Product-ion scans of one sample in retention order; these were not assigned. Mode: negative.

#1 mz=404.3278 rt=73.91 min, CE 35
(360.4107;100)

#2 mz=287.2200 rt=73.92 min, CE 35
(155.1149;4)
(171.0624;5)
(241.1713;4)
(251.1587;20)
(267.2133;6)
(269.1907;100)
(270.1723;4)

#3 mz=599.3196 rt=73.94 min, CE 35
(222.9813;5)
(241.0411;80)
(315.1771;90)
(419.3945;100)
(437.5117;5)
(552.9678;6)
(554.3271;19)
(555.2353;5)
(563.1979;4)
(581.3428;7)

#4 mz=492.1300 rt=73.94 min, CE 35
(454.1765;47)
(455.2310;29)
(456.2126;100)

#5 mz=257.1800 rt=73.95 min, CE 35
(195.1357;54)
(239.1527;100)

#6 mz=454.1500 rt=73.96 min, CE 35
(200.9262;100)
(326.2046;4)
(407.2549;30)
(408.3059;13)
(409.3268;12)
(410.2863;5)
(416.2630;5)
(418.1313;10)
(419.2765;8)
(435.3108;8)
(436.2314;6)
(439.3136;24)

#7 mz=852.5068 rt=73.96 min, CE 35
(670.5850;6)
(701.6358;7)
(713.3567;4)
(782.7451;7)
(792.6135;33)
(793.5224;100)
(794.5333;77)

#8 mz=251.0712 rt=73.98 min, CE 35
(104.8563;7)
(116.8717;5)
(179.0455;15)
(181.0977;5)
(194.1615;11)
(205.8190;13)
(207.1888;100)
(208.0435;41)
(209.0405;18)
(214.8933;27)
(222.1554;42)
(223.0507;44)
(233.1199;7)
(235.1396;12)

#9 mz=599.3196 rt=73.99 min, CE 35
(241.1195;28)
(283.3451;100)
(315.1282;38)
(419.3023;35)

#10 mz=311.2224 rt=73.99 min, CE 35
(183.0543;5)
(223.1607;63)
(225.0948;4)
(235.2525;20)
(249.2656;5)
(253.1857;6)
(267.2627;8)
(275.1732;30)
(293.2632;100)

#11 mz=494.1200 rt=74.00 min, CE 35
(455.4685;29)
(456.2805;100)
(457.2355;41)
(458.2237;74)
(476.5095;4)

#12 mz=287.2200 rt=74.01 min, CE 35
(171.1090;4)
(251.1258;12)
(252.0425;4)
(265.2295;4)
(267.2689;6)
(269.3022;100)
(270.1567;5)

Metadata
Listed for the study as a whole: food metagenome, blank sample
MS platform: LTQ-FT (Thermo Fisher Scientific)
Run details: food: Pork sausage Vienna; organism: food metagenome
Data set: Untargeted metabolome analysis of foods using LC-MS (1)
